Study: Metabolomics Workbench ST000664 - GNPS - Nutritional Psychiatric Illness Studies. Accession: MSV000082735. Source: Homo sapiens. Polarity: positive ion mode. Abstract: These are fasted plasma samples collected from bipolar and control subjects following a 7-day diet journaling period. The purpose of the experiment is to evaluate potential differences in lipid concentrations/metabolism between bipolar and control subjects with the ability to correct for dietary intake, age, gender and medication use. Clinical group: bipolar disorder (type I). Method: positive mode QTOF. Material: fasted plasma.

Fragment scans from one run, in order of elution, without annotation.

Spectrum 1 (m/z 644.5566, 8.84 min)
* 159.1153 -> 0.03
* 173.1273 -> 0.03
* 201.1653 -> 0.03
* 262.2528 -> 0.09
* 267.2074 -> 0.03
* 285.2237 -> 0.07
* 324.2787 -> 0.04
* 325.3106 -> 1.00
* 341.3029 -> 0.11
* 342.3078 -> 0.26
* 343.2641 -> 0.35
* 343.3009 -> 0.04
* 343.3163 -> 0.10
* 609.5737 -> 0.43
* 627.5146 -> 0.03
* 627.5358 -> 0.16
* 627.5858 -> 0.05

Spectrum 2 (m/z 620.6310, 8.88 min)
* 163.1472 -> 0.01
* 243.2085 -> 0.01
* 261.2205 -> 0.02
* 266.2832 -> 0.25
* 277.2123 -> 0.01
* 284.2940 -> 0.03
* 319.2629 -> 0.23
* 325.3107 -> 0.18
* 354.3713 -> 0.09
* 525.2244 -> 0.01
* 602.6204 -> 0.28
* 603.5008 -> 0.02
* 603.5320 -> 0.05
* 620.6322 -> 1.00

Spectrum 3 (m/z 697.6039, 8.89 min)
* 59.0624 -> 0.18
* 161.1322 -> 0.02
* 175.1451 -> 0.02
* 234.2237 -> 0.02
* 287.2750 -> 0.02
* 293.2111 -> 0.07
* 294.2180 -> 0.04
* 311.2245 -> 0.05
* 369.3494 -> 0.30
* 370.3542 -> 0.44
* 580.5493 -> 0.02
* 582.5384 -> 0.03
* 582.5574 -> 0.03
* 680.5637 -> 0.10
* 680.6169 -> 0.02
* 697.6031 -> 1.00

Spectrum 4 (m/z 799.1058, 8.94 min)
* 217.0173 -> 0.57
* 411.0462 -> 1.00
* 587.0557 -> 0.09
* 605.0756 -> 0.28
* 799.1015 -> 0.17

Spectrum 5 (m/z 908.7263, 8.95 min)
* 184.0719 -> 0.03
* 259.0655 -> 0.03
* 563.4620 -> 0.06
* 578.5079 -> 0.03
* 589.4187 -> 0.03
* 589.4787 -> 0.06
* 593.5117 -> 0.02
* 597.4899 -> 0.03
* 599.4918 -> 0.02
* 617.5104 -> 0.05
* 635.5125 -> 0.03
* 672.6243 -> 0.11
* 714.5654 -> 0.12
* 764.5974 -> 0.03
* 848.5666 -> 0.02
* 873.7259 -> 0.05
* 891.6937 -> 0.15
* 908.7128 -> 1.00

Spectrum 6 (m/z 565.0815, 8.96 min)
* 195.0358 -> 0.25
* 310.9948 -> 0.06
* 329.0067 -> 0.14
* 353.0428 -> 0.03
* 371.0548 -> 1.00
* 565.0820 -> 0.07

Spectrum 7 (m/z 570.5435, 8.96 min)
* 269.2474 -> 0.92
* 297.2782 -> 1.00
* 325.3097 -> 0.71
* 553.5151 -> 0.04
* 570.5420 -> 0.94

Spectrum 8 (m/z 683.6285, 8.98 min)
* 368.3432 -> 0.21
* 381.3015 -> 0.39
* 382.3033 -> 0.26
* 383.3152 -> 0.74
* 384.3188 -> 0.71
* 385.3417 -> 0.35
* 386.3493 -> 0.54
* 409.3322 -> 0.50
* 410.3376 -> 0.82
* 438.3624 -> 0.38
* 465.3816 -> 0.22
* 466.3911 -> 0.48
* 496.4431 -> 0.72
* 521.4545 -> 0.20
* 522.4655 -> 0.36
* 524.4781 -> 0.46
* 578.5251 -> 1.00
* 665.6613 -> 0.54

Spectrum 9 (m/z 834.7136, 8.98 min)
* 184.0734 -> 0.05
* 257.2080 -> 0.03
* 489.3944 -> 0.04
* 515.4084 -> 0.20
* 519.4384 -> 0.09
* 521.4545 -> 0.19
* 535.4360 -> 0.22
* 537.4494 -> 0.26
* 541.4261 -> 0.08
* 547.4724 -> 0.07
* 561.4457 -> 0.07
* 575.5005 -> 0.05
* 589.4711 -> 0.06
* 589.4935 -> 0.04
* 617.5087 -> 0.29
* 673.5139 -> 0.03
* 817.6902 -> 0.13
* 834.7054 -> 1.00

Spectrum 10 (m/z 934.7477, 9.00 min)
* 339.3033 -> 0.02
* 573.4911 -> 0.04
* 589.4817 -> 0.13
* 599.5044 -> 0.03
* 603.5388 -> 0.02
* 615.4960 -> 0.09
* 617.5129 -> 0.07
* 619.5236 -> 0.03
* 623.5007 -> 0.04
* 635.4863 -> 0.04
* 637.4858 -> 0.04
* 649.5184 -> 0.02
* 739.5821 -> 0.04
* 740.5847 -> 0.21
* 899.7023 -> 0.06
* 899.7540 -> 0.04
* 917.7241 -> 0.14
* 934.7431 -> 1.00

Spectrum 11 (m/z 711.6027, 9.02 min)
* 59.0627 -> 0.20
* 342.2141 -> 0.02
* 384.3629 -> 0.02
* 410.3391 -> 0.01
* 411.3303 -> 0.02
* 412.3655 -> 0.02
* 413.3621 -> 0.04
* 414.3651 -> 0.02
* 430.3790 -> 0.03
* 437.3454 -> 0.01
* 438.3651 -> 0.01
* 550.5052 -> 0.03
* 632.6218 -> 0.03
* 632.6429 -> 0.06
* 650.6398 -> 0.03
* 651.4882 -> 0.03
* 676.6033 -> 0.02
* 711.6057 -> 1.00

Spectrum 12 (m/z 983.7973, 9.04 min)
* 289.2891 -> 0.03
* 409.3470 -> 0.03
* 427.3531 -> 0.08
* 429.3685 -> 0.08
* 445.3677 -> 0.71
* 485.4116 -> 0.05
* 503.4181 -> 0.12
* 603.5347 -> 0.02
* 604.5244 -> 0.04
* 666.5159 -> 0.02
* 789.5859 -> 0.08
* 789.6178 -> 0.09
* 966.7236 -> 0.03
* 983.7931 -> 1.00

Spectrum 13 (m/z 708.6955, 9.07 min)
* 59.0632 -> 0.13
* 409.3289 -> 0.09
* 411.3461 -> 0.15
* 435.3466 -> 0.12
* 437.3615 -> 0.04
* 439.3757 -> 0.04
* 463.3779 -> 0.06
* 465.3955 -> 0.02
* 467.4066 -> 0.04
* 491.4082 -> 0.08
* 519.4376 -> 0.03
* 521.4565 -> 0.07
* 547.4686 -> 0.05
* 549.4858 -> 0.17
* 575.5014 -> 0.06
* 603.5322 -> 0.04
* 632.6296 -> 0.05
* 708.6922 -> 1.00

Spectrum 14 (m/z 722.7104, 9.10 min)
* 59.0625 -> 0.11
* 369.3484 -> 0.02
* 425.3615 -> 0.19
* 437.3641 -> 0.02
* 439.3751 -> 0.03
* 451.3760 -> 0.02
* 463.3734 -> 0.08
* 477.3958 -> 0.04
* 505.4178 -> 0.11
* 519.4382 -> 0.06
* 547.4692 -> 0.04
* 561.4872 -> 0.17
* 635.6495 -> 0.02
* 646.6498 -> 0.04
* 704.6901 -> 0.02
* 705.4982 -> 0.03
* 705.5911 -> 0.02
* 722.7077 -> 1.00

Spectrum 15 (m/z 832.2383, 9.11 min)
* 184.0757 -> 0.02
* 207.0353 -> 0.01
* 221.0869 -> 0.04
* 281.0516 -> 0.08
* 299.0628 -> 0.02
* 326.9691 -> 0.01
* 341.0210 -> 0.03
* 355.0707 -> 0.22
* 400.9929 -> 0.02
* 415.0372 -> 0.03
* 429.0859 -> 0.05
* 489.0382 -> 0.02
* 503.1144 -> 0.04
* 520.4337 -> 0.02
* 575.4956 -> 0.01
* 773.4976 -> 0.01
* 773.5258 -> 0.02
* 832.2358 -> 1.00

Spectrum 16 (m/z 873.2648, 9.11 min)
* 59.0631 -> 0.07
* 184.0712 -> 0.05
* 195.0313 -> 0.02
* 575.5375 -> 0.01
* 599.4999 -> 0.01
* 601.5006 -> 0.01
* 815.6765 -> 0.05
* 855.7045 -> 0.01
* 873.2656 -> 1.00

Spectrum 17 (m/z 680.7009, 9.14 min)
* 59.0634 -> 0.16
* 259.2422 -> 0.02
* 367.3386 -> 0.06
* 369.3519 -> 0.28
* 383.3350 -> 0.03
* 439.2045 -> 0.04
* 495.2679 -> 0.13
* 551.3174 -> 0.06
* 551.3339 -> 0.04
* 607.3886 -> 0.23
* 622.6535 -> 0.05
* 634.6314 -> 0.03
* 645.5511 -> 0.05
* 645.5804 -> 0.09
* 662.6652 -> 0.12
* 663.4493 -> 0.66
* 663.5656 -> 0.02
* 680.6982 -> 1.00

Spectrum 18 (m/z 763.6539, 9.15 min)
* 59.0630 -> 0.06
* 184.0730 -> 0.07
* 185.0771 -> 0.03
* 463.3816 -> 0.03
* 465.3911 -> 0.07
* 466.3914 -> 0.05
* 490.3866 -> 0.02
* 518.4395 -> 0.03
* 521.4391 -> 0.03
* 599.4943 -> 0.03
* 601.5120 -> 0.03
* 602.5037 -> 0.06
* 646.6510 -> 0.17
* 664.6633 -> 0.04
* 690.5579 -> 0.03
* 746.6054 -> 0.03
* 746.6428 -> 0.02
* 763.6482 -> 1.00

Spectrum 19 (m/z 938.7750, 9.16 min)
* 195.0364 -> 0.07
* 311.2339 -> 0.02
* 575.5001 -> 0.20
* 576.5054 -> 0.04
* 577.5235 -> 0.03
* 593.5107 -> 0.02
* 601.5211 -> 0.06
* 603.5303 -> 0.03
* 619.4664 -> 0.02
* 623.5093 -> 0.08
* 647.4975 -> 0.06
* 650.5115 -> 0.03
* 880.7144 -> 0.10
* 885.7217 -> 0.02
* 903.7374 -> 0.66
* 921.7535 -> 0.05
* 938.7699 -> 1.00

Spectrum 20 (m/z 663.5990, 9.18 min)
* 59.0631 -> 0.27
* 347.3453 -> 0.01
* 369.3616 -> 0.01
* 439.1942 -> 0.02
* 439.2075 -> 0.01
* 495.2607 -> 0.09
* 551.3264 -> 0.09
* 607.3935 -> 0.21
* 626.6156 -> 0.02
* 628.6146 -> 0.15
* 663.6001 -> 1.00

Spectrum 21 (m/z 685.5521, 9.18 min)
* 183.1740 -> 0.03
* 383.3141 -> 0.03
* 384.3186 -> 0.04
* 411.3456 -> 0.26
* 412.3499 -> 0.40
* 439.3777 -> 0.33
* 440.3806 -> 0.56
* 467.4081 -> 0.44
* 468.4127 -> 1.00
* 495.4399 -> 0.11
* 496.4438 -> 0.32
* 523.4702 -> 0.08
* 524.4749 -> 0.31

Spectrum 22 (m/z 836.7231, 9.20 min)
* 201.1626 -> 0.03
* 257.2115 -> 0.06
* 267.2112 -> 0.05
* 285.2221 -> 0.06
* 335.2588 -> 0.05
* 517.4252 -> 1.00
* 519.4366 -> 0.04
* 521.4570 -> 0.14
* 523.4725 -> 0.04
* 537.4504 -> 0.33
* 541.4255 -> 0.24
* 549.4894 -> 0.08
* 563.4662 -> 0.08
* 577.5157 -> 0.04
* 591.4989 -> 0.11
* 619.4711 -> 0.25
* 619.5267 -> 0.21
* 819.6454 -> 0.26

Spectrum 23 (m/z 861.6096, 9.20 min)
* 195.0365 -> 0.43
* 201.1644 -> 0.05
* 257.2110 -> 0.16
* 258.2139 -> 0.06
* 285.2207 -> 0.05
* 516.4171 -> 0.05
* 541.4253 -> 0.64
* 542.4277 -> 1.00
* 550.4865 -> 0.05
* 561.4542 -> 0.05
* 562.4518 -> 0.07
* 564.4707 -> 0.05
* 588.4701 -> 0.06
* 616.5023 -> 0.11
* 644.4734 -> 0.14
* 844.6530 -> 0.18
* 844.7043 -> 0.25
* 861.5967 -> 0.13

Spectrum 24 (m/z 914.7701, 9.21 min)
* 575.4993 -> 0.04
* 577.5128 -> 0.05
* 597.4818 -> 0.11
* 599.5095 -> 0.08
* 601.4985 -> 0.04
* 601.5192 -> 0.09
* 616.5039 -> 0.04
* 617.5093 -> 0.07
* 625.5157 -> 0.03
* 856.7162 -> 0.06
* 879.7389 -> 1.00
* 897.7465 -> 0.09
* 914.7639 -> 1.00

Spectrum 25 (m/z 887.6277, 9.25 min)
* 195.0362 -> 0.52
* 277.2162 -> 0.07
* 567.4383 -> 0.06
* 568.4421 -> 0.10
* 575.5012 -> 0.11
* 576.5048 -> 0.22
* 587.4632 -> 0.06
* 588.4683 -> 0.10
* 589.4800 -> 0.15
* 590.4839 -> 0.30
* 592.5005 -> 0.05
* 600.5048 -> 0.11
* 602.5205 -> 0.06
* 613.4803 -> 0.13
* 614.4835 -> 0.29
* 616.4979 -> 0.05
* 852.7112 -> 0.05
* 870.7206 -> 1.00

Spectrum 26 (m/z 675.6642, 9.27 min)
* 360.3510 -> 0.43
* 638.5745 -> 0.04
* 640.6246 -> 1.00
* 641.6910 -> 0.04
* 642.0687 -> 0.04
* 642.2857 -> 0.11
* 642.4824 -> 0.03
* 642.6693 -> 0.04
* 658.6363 -> 0.06
* 675.6620 -> 0.08

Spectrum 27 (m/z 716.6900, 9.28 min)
* 59.0634 -> 0.59
* 716.6888 -> 1.00

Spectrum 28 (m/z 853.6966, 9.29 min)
* 59.0628 -> 0.04
* 116.9684 -> 0.05
* 195.0361 -> 1.00
* 196.0391 -> 0.16
* 853.6870 -> 0.68

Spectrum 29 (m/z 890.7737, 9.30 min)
* 261.2219 -> 0.06
* 573.4852 -> 0.33
* 575.5000 -> 0.22
* 577.5179 -> 0.15
* 590.4826 -> 0.04
* 591.4883 -> 0.07
* 592.5003 -> 0.04
* 593.5019 -> 0.04
* 599.5004 -> 0.23
* 601.5171 -> 0.38
* 602.5229 -> 0.03
* 603.5258 -> 0.08
* 837.7315 -> 0.07
* 855.7405 -> 1.00
* 873.7485 -> 0.08
* 890.7731 -> 0.72

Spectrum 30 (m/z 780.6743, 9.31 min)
* 59.0626 -> 0.07
* 122.0829 -> 0.05
* 184.0717 -> 0.11
* 467.3996 -> 0.02
* 475.3304 -> 0.03
* 495.4349 -> 0.04
* 521.4529 -> 0.03
* 549.4942 -> 0.02
* 551.4971 -> 0.04
* 577.5154 -> 0.16
* 597.4700 -> 0.05
* 640.6203 -> 0.05
* 721.4788 -> 0.05
* 741.5743 -> 0.04
* 745.6215 -> 0.07
* 762.6246 -> 0.03
* 763.6270 -> 0.02
* 780.6783 -> 1.00
